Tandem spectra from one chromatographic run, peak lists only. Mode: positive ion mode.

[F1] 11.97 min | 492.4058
m/e = 483.2784 475.5027 474.4477 456.2838 436.4241 433.2875 418.1482 410.1757 404.1796 391.3886 366.4313 254.1775 185.1258 184.0768
I(rel) = 48 74 96 100 30 93 39 52 72 98 29 30 69 48

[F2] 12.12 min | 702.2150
m/e = 685.6762 684.5980 658.1971 651.4081 643.5441 641.7514 620.4872 613.9022 604.7661 585.7052 519.2368 502.7647 445.1231 345.2357
I(rel) = 100 45 19 19 35 14 85 14 22 19 26 19 15 13

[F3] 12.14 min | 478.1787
m/e = 469.5183 464.2571 461.4637 460.7543 459.4752 448.4307 420.3863 418.3402 393.2898 371.1371 329.7675 301.2976 297.3049 184.0958
I(rel) = 18 15 80 70 31 15 99 15 22 100 27 15 41 25

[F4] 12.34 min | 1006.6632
m/e = 821.2430 819.9269 818.9188 803.5562 765.2343 764.2697 763.3643 747.4338 731.4506 709.3951 708.7615 691.3483 653.3292 599.4224
I(rel) = 99 14 8 21 100 19 7 15 12 71 35 11 23 20

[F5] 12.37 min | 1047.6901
m/e = 1006.3362 1004.7523 987.8599 985.5205 965.4058 962.8672 962.1824 905.7764 871.1437 869.4575 826.5935 691.2495 683.5934 353.2957
I(rel) = 51 94 46 54 53 100 42 57 45 59 52 74 59 48

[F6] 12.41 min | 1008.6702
m/e = 1008.6657 978.0583 823.6122 822.9708 821.6481 767.3495 766.1351 749.0226 733.5458 711.3863 710.3450 708.8665 654.4218 600.4611
I(rel) = 32 18 42 100 44 95 94 40 30 28 89 29 18 41

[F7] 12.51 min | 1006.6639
m/e = 966.6086 962.4392 948.5861 822.3578 821.3861 820.5193 803.5317 765.4337 749.5674 709.4821 708.7849 675.6154 653.1766 599.4303
I(rel) = 7 16 13 10 47 12 17 100 9 34 10 17 21 9

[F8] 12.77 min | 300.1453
m/e = 283.3291 281.3135 258.3115 243.3090 228.1964 200.1526 183.1927 131.1244 125.1632 111.0703 106.0982 103.0155 88.0950
I(rel) = 100 4 24 17 35 25 9 8 21 31 14 4 11

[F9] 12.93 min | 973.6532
m/e = 955.5394 938.9123 933.0343 915.7156 913.6724 891.4817 821.4079 635.1945 633.3105 621.9845 617.3490 555.3632 464.0727 463.1752
I(rel) = 21 5 6 9 7 8 11 27 5 7 50 100 7 30

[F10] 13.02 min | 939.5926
m/e = 661.4155 660.4156 659.4605 639.5527 638.4773 631.4601
I(rel) = 100 11 6 7 8 15

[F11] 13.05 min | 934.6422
m/e = 899.7341 861.1723 843.6157 805.1766 787.5637 749.4201 748.4234 747.3056 731.4752 693.3032 691.9810 675.4161 637.1385 527.3947
I(rel) = 37 12 12 12 15 100 18 14 52 55 7 11 12 17

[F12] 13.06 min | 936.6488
m/e = 901.7090 876.8315 851.5519 751.5176 750.5688 749.4613 733.5626 695.3809 694.5347 660.4757 638.5626 637.4944 629.3824 529.2033
I(rel) = 55 38 100 82 82 42 42 27 26 22 39 49 22 21

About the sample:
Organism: Homo sapiens
MS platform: LTQ Orbitrap Velos
Preparation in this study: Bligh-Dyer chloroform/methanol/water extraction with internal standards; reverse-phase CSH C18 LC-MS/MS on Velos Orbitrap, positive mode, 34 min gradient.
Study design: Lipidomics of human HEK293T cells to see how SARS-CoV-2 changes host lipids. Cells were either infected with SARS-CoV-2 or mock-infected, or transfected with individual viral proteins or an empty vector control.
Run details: time: 48 h; strain: HEK293T; treatment: viral protein orf8 plasmid; material: cells
Data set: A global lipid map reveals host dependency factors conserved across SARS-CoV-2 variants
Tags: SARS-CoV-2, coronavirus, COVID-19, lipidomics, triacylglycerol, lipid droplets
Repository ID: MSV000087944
